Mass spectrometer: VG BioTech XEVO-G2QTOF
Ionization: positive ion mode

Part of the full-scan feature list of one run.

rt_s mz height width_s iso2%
463 593.112 1.5e2 4 -
464 345.602 4.7e2 8 -
464 251.139 4.0e2 10 -
464 251.204 2.0e2 5 -
465 649.215 1.5e2 5 -
468 163.041 1.8e2 5 -
468 112.519 1.4e2 9 -
468 449.114 1.9e2 5 -
468 449.097 1.5e2 1 -
468 94.043 1.2e2 6 -
469 188.959 2.0e2 2 -
469 111.524 1.7e2 3 -
469 181.159 1.4e2 2 -
469 355.104 1.3e2 11 -
469 190.955 1.3e2 5 -
469 184.984 2.8e2 3 -
469 171.149 1.1e2 7 -
469 153.126 1.3e2 2 -
470 223.990 1.3e2 3 -
470 213.188 1.4e2 2 -
470 141.981 1.4e2 3 -
470 171.143 1.3e2 2 -
470 167.146 1.3e2 2 -
470 131.535 1.2e2 6 -
471 1000.061 2.0e2 5 -
471 149.929 1.3e2 6 -
471 186.977 1.2e2 2 -
471 493.197 1.3e2 2 -
472 281.249 2.9e2 8 -
472 251.141 2.9e2 2 -
472 295.232 1.5e2 2 -
472 648.206 1.9e2 2 -
472 186.981 1.8e2 9 -
473 800.252 1.8e2 2 -
473 169.976 1.6e2 5 -
473 186.954 1.2e2 3 -
473 437.236 2.1e2 1 -
473 609.165 1.2e2 1 -
473 269.211 2.1e2 2 -
474 449.110 2.4e2 6 -
474 171.149 2.0e2 2 -
474 128.105 1.6e2 3 -
474 89.507 1.1e2 3 -
474 648.216 2.4e2 3 -
474 130.050 1.9e2 3 -
474 1076.083 1.5e2 3 -
474 281.248 3.6e2 9 -
474 251.141 2.6e2 4 -
474 141.983 2.1e2 2 -
474 94.043 1.8e2 4 -
474 251.200 1.8e2 5 -
474 1076.361 1.2e2 3 -
474 999.813 1.2e2 4 -
475 188.956 1.8e2 5 -
475 169.981 1.7e2 4 -
475 1006.823 1.2e2 4 -
475 213.190 1.6e2 3 -
475 156.991 1.4e2 6 -
475 141.985 2.1e2 4 -
475 190.955 1.6e2 4 -
475 527.188 1.4e2 3 -
477 158.961 3.9e2 12 -
477 158.003 1.8e2 5 -
477 91.502 1.5e2 7 -
477 181.158 1.3e2 3 -
477 355.110 1.2e2 6 -
477 279.227 1.1e2 2 -
477 281.238 1.7e2 3 -
477 130.046 1.5e2 3 -
477 147.931 1.3e2 2 -
477 225.185 1.3e2 3 -
477 149.932 1.3e2 4 -
477 128.948 1.2e2 3 -
477 171.145 2.4e2 3 -
477 648.204 2.3e2 3 -
477 102.032 1.6e2 3 -
478 297.241 1.4e2 3 -
478 209.153 1.2e2 3 -
478 186.957 1.3e2 5 -
478 139.988 4.1e2 5 -
478 148.060 1.8e2 4 -
478 142.121 1.5e2 6 -
478 509.180 1.1e2 2 -
479 282.255 1.5e2 2 -
479 169.976 1.7e2 2 -
479 999.800 1.6e2 3 -
479 111.523 2.0e2 3 -
479 223.990 1.7e2 5 -
479 449.112 2.3e2 3 -
480 253.215 1.2e2 3 -
480 1000.309 2.0e2 1 -
480 91.504 2.0e2 2 -
480 269.214 1.1e2 1 -
480 128.951 1.2e2 6 -
480 648.216 2.5e2 2 -
480 213.184 2.3e2 3 -
480 140.994 1.5e2 4 -
480 469.261 1.1e2 2 -
480 279.235 1.1e2 1 -
481 163.039 3.8e2 7 -
481 295.227 2.3e2 6 -
481 188.958 2.2e2 4 -
481 130.049 2.2e2 5 -
481 190.951 1.4e2 2 -
481 182.961 1.1e2 2 -
481 94.044 1.9e2 1 -
481 195.996 1.4e2 1 -
482 251.202 1.3e2 5 -
482 90.505 4.4e2 1 -
482 449.107 2.2e2 6 -
482 112.519 1.7e2 1 -
482 213.187 1.2e2 1 -
483 224.164 2.2e2 1 -
483 297.243 1.5e2 2 -
483 251.138 3.9e2 7 -
483 147.929 1.2e2 2 -
483 151.033 1.6e2 1 -
483 153.124 1.6e2 2 -
483 511.199 1.4e2 2 -
484 223.987 1.5e2 1 -
484 141.982 1.5e2 1 -
484 176.091 1.2e2 2 -
484 113.016 1.6e2 14 -
484 190.957 1.5e2 3 -
484 110.018 2.7e2 1 -
484 131.533 1.4e2 5 -
485 139.984 2.1e2 2 -
485 140.993 1.5e2 2 -
485 158.965 1.8e2 3 -
485 511.192 1.5e2 5 -
485 169.976 1.2e2 4 -
485 547.208 5.1e2 4 -
485 554.310 5.0e2 3 -
485 116.070 1.2e2 3 -
485 211.169 1.2e2 6 -
486 129.127 3.5e2 4 -
486 224.165 1.7e2 4 -
486 149.929 1.3e2 4 -
486 209.190 1.1e2 4 -
487 281.246 2.5e2 3 -
487 381.073 1.6e2 4 -
487 269.205 1.3e2 4 -
487 492.240 1.2e2 2 -
487 555.312 1.2e2 1 -
488 151.033 1.2e2 3 -
488 158.000 1.2e2 6 -
488 112.515 1.1e2 2 -
488 648.214 3.1e2 2 -
488 265.157 1.1e2 4 -
489 182.961 1.4e2 7 -
489 355.098 1.2e2 4 -
489 554.311 2.1e2 1 -
489 269.216 1.6e2 2 -
489 295.227 1.4e2 4 -
489 281.242 2.7e2 2 -
489 186.980 2.5e2 10 -
489 102.033 1.2e2 6 -
489 449.113 1.9e2 1 -
489 387.192 1.8e2 2 -
490 279.231 1.6e2 2 -
490 149.934 1.2e2 2 -
490 190.958 1.5e2 1 -
490 227.197 1.4e2 3 -
490 153.124 1.5e2 2 -
490 94.044 1.5e2 1 -
490 130.964 1.3e2 2 -
490 176.094 1.1e2 1 -
490 139.985 3.3e2 2 -
490 142.120 1.1e2 3 -
491 90.505 3.6e2 3 -
491 110.021 2.0e2 2 -
491 297.241 1.7e2 5 -
491 251.139 2.9e2 1 -
491 511.195 1.7e2 1 -
491 169.978 1.3e2 2 -
491 149.929 1.2e2 5 -
491 130.050 1.7e2 3 -
492 151.035 2.2e2 1 -
492 381.078 1.2e2 2 -
492 527.198 1.4e2 1 -
492 167.142 1.4e2 4 -
492 381.080 1.3e2 3 -
492 251.144 2.1e2 2 -
492 110.018 2.3e2 1 -
492 415.215 2.2e2 1 -
492 269.211 1.2e2 2 -
493 148.059 1.9e2 1 -
493 91.502 1.3e2 5 -
493 90.507 2.2e2 2 -
493 511.200 1.7e2 2 -
493 158.001 1.6e2 1 -
493 251.134 2.2e2 2 -
493 113.016 1.9e2 6 -
493 449.098 2.3e2 3 -
493 111.524 1.8e2 2 -
494 184.984 4.1e2 5 -
494 415.210 2.4e2 5 -
494 449.111 2.2e2 4 -
494 141.981 1.3e2 1 -
494 251.199 1.2e2 3 -
